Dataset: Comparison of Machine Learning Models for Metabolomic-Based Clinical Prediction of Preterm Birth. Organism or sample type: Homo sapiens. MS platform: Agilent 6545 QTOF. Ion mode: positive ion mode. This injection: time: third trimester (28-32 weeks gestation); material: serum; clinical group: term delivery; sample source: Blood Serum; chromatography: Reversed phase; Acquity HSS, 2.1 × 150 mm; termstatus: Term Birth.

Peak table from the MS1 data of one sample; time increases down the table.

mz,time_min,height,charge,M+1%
189.123,3.54,1.0e3,-,-
189.014,3.54,9.6e2,-,-
253.154,3.54,8.0e2,-,-
575.303,3.55,7.3e2,-,-
271.115,3.55,3.1e3,1,11
337.172,3.55,2.0e3,1,19
224.591,3.55,9.3e2,-,-
286.125,3.55,5.7e2,-,-
388.183,3.56,9.5e2,-,-
291.133,3.56,8.8e2,-,-
591.298,3.56,6.2e2,-,-
131.036,3.57,3.7e3,-,-
226.016,3.57,1.5e3,-,-
325.125,3.57,6.4e2,-,-
150.044,3.57,4.0e3,2,13
261.064,3.57,3.0e3,1,13
299.079,3.57,2.3e3,-,-
210.044,3.57,1.3e3,-,-
97.991,3.57,8.6e2,-,-
215.022,3.57,7.3e2,-,-
285.120,3.57,6.5e2,-,-
85.012,3.57,6.1e2,-,-
321.062,3.57,5.6e2,-,-
96.521,3.58,1.4e3,-,-
140.107,3.58,1.3e3,-,-
582.298,3.58,1.1e3,1,31
379.132,3.58,1.0e3,-,-
193.045,3.58,7.1e2,-,-
187.096,3.58,2.0e3,-,-
103.590,3.58,2.0e3,-,-
195.149,3.58,1.0e3,-,-
106.027,3.58,6.9e2,-,-
273.157,3.58,6.7e2,-,-
223.144,3.58,6.0e2,-,-
209.129,3.59,3.8e3,1,13
184.169,3.59,2.6e3,1,12
168.100,3.59,1.6e3,-,-
56.050,3.59,1.2e3,-,-
148.112,3.59,7.9e2,-,-
165.138,3.59,6.8e2,-,-
545.293,3.59,3.7e3,-,-
410.227,3.59,2.8e3,1,22
245.099,3.59,2.8e3,-,-
128.107,3.59,8.6e2,-,-
126.593,3.59,7.9e2,-,-
454.191,3.59,5.6e2,-,-
543.282,3.60,2.2e3,-,-
199.058,3.60,1.6e3,-,-
243.120,3.60,1.2e3,-,-
200.128,3.60,9.7e2,-,-
216.055,3.60,8.2e2,-,-
211.057,3.60,7.6e2,-,-
132.102,3.61,3.3e3,-,-
345.151,3.61,1.4e3,-,-
208.094,3.62,6.4e2,-,-
369.188,3.62,6.3e2,-,-
271.164,3.62,5.9e2,-,-
221.078,3.62,2.7e3,1,13
275.136,3.62,1.9e3,-,-
182.081,3.62,1.6e3,-,-
259.151,3.62,1.2e3,-,-
106.041,3.62,8.9e2,-,-
515.282,3.63,1.1e3,1,33
374.203,3.63,9.4e2,-,-
194.079,3.63,7.5e2,-,-
316.211,3.63,5.8e2,-,-
189.123,3.64,1.8e3,-,-
228.133,3.64,6.9e2,-,-
175.084,3.64,6.6e2,-,-
227.124,3.64,8.9e2,-,-
244.154,3.64,6.8e2,-,-
215.089,3.65,4.1e3,1,8
437.224,3.65,1.4e3,1,24
107.966,3.65,6.0e2,-,-
161.058,3.65,6.5e2,-,-
171.099,3.66,2.2e3,-,-
249.157,3.67,4.2e3,1,10
97.036,3.67,3.8e3,-,-
413.215,3.67,3.1e3,1,20
227.175,3.67,2.7e3,1,16
198.044,3.67,2.3e3,-,-
117.549,3.67,1.6e3,-,-
234.110,3.68,3.9e3,1,11
102.091,3.68,3.8e3,-,-
185.104,3.68,7.1e2,-,-
193.997,3.68,1.0e3,-,-
253.104,3.68,1.0e3,-,-
204.062,3.68,9.5e2,-,-
213.073,3.69,1.2e3,-,-
172.097,3.69,9.8e2,-,-
531.313,3.69,2.5e3,1,23
344.157,3.69,1.9e3,-,-
184.097,3.69,1.7e3,-,-
272.185,3.69,1.3e3,-,-
207.063,3.69,1.1e3,-,-
147.062,3.69,5.6e2,-,-
303.140,3.70,2.1e3,1,14
287.160,3.70,1.1e3,-,-
282.844,3.70,9.5e2,-,-
158.096,3.70,8.7e2,-,-
265.190,3.70,6.2e2,-,-
238.105,3.71,1.4e3,-,-
161.064,3.71,1.4e3,-,-
283.175,3.72,1.5e3,-,-
300.201,3.72,1.1e3,-,-
136.047,3.72,1.3e3,-,-
297.094,3.72,7.1e2,-,-
112.075,3.72,5.6e2,-,-
163.073,3.73,4.2e3,-,-
225.043,3.73,4.1e3,1,9
122.044,3.73,3.1e3,-,-
131.049,3.73,2.7e3,-,-
81.017,3.73,2.0e3,-,-
110.536,3.73,1.5e3,-,-
142.054,3.73,1.5e3,-,-
180.578,3.73,1.2e3,-,-
160.064,3.73,9.8e2,-,-
127.041,3.73,7.4e2,-,-
521.295,3.73,6.0e2,-,-
114.055,3.73,5.9e2,-,-
242.033,3.73,5.6e2,-,-
335.157,3.73,2.5e3,1,18
102.032,3.73,1.2e3,-,-
243.054,3.73,1.1e3,-,-
130.030,3.73,1.1e3,-,-
206.088,3.73,7.7e2,-,-
156.138,3.73,7.5e2,-,-
99.080,3.73,7.3e2,-,-
192.072,3.73,7.3e2,-,-
544.280,3.73,6.9e2,-,-
230.107,3.73,5.9e2,-,-
169.086,3.74,2.8e3,-,-
249.070,3.74,2.3e3,-,-
151.076,3.74,1.6e3,-,-
187.096,3.74,1.5e3,-,-
133.539,3.74,1.5e3,-,-
333.177,3.74,8.3e2,-,-
273.129,3.74,6.6e2,-,-
90.022,3.74,6.5e2,-,-
653.361,3.74,2.9e3,-,-
142.544,3.74,8.0e2,-,-
272.119,3.74,6.6e2,-,-
271.052,3.74,6.6e2,-,-
205.105,3.75,1.2e3,-,-
335.100,3.75,7.1e2,-,-
252.133,3.75,1.7e3,-,-
365.176,3.75,1.4e3,-,-
168.055,3.75,6.6e2,-,-
352.221,3.76,1.2e3,-,-
226.111,3.76,8.7e2,-,-
129.102,3.76,6.2e2,-,-
159.112,3.76,2.4e3,-,-
330.178,3.77,3.1e3,1,18
245.099,3.77,2.2e3,-,-
499.251,3.77,9.1e2,-,-
446.226,3.78,1.1e3,1,27
211.144,3.78,5.7e2,-,-
140.107,3.78,2.1e3,-,-
239.138,3.78,1.3e3,-,-
237.109,3.78,7.6e2,-,-
185.079,3.79,2.3e3,-,-
155.107,3.79,6.6e2,-,-
388.183,3.79,1.4e3,-,-
224.033,3.79,7.7e2,-,-
168.100,3.80,1.4e3,-,-
171.113,3.80,2.6e3,-,-
193.083,3.80,1.9e3,-,-
125.107,3.80,1.3e3,-,-
379.184,3.80,9.2e2,-,-
236.089,3.80,6.8e2,-,-
589.319,3.81,4.3e3,1,27
221.078,3.81,3.8e3,1,11
448.240,3.81,2.4e3,1,24
617.314,3.81,1.8e3,1,27
144.102,3.81,1.7e3,-,-
432.209,3.81,1.6e3,1,29
556.308,3.81,1.5e3,-,-
335.065,3.81,1.1e3,-,-
410.227,3.81,9.3e2,-,-
156.102,3.81,6.0e2,-,-
804.433,3.81,5.7e2,-,-
205.084,3.81,1.7e3,-,-
501.266,3.81,1.3e3,-,-
344.157,3.81,1.3e3,1,22
189.019,3.81,8.9e2,-,-
259.114,3.81,7.0e2,-,-
520.261,3.81,6.1e2,-,-
472.218,3.81,5.9e2,-,-
102.091,3.82,2.5e3,-,-
158.154,3.82,1.8e3,-,-
464.235,3.82,1.5e3,2,43
315.148,3.82,1.5e3,3,53
101.949,3.82,1.2e3,-,-
197.128,3.83,1.4e3,-,-
174.057,3.83,1.1e3,-,-
272.123,3.83,8.9e2,-,-
177.052,3.83,8.0e2,-,-
139.076,3.83,6.9e2,-,-
295.129,3.83,1.4e3,-,-
243.120,3.84,3.2e3,1,12
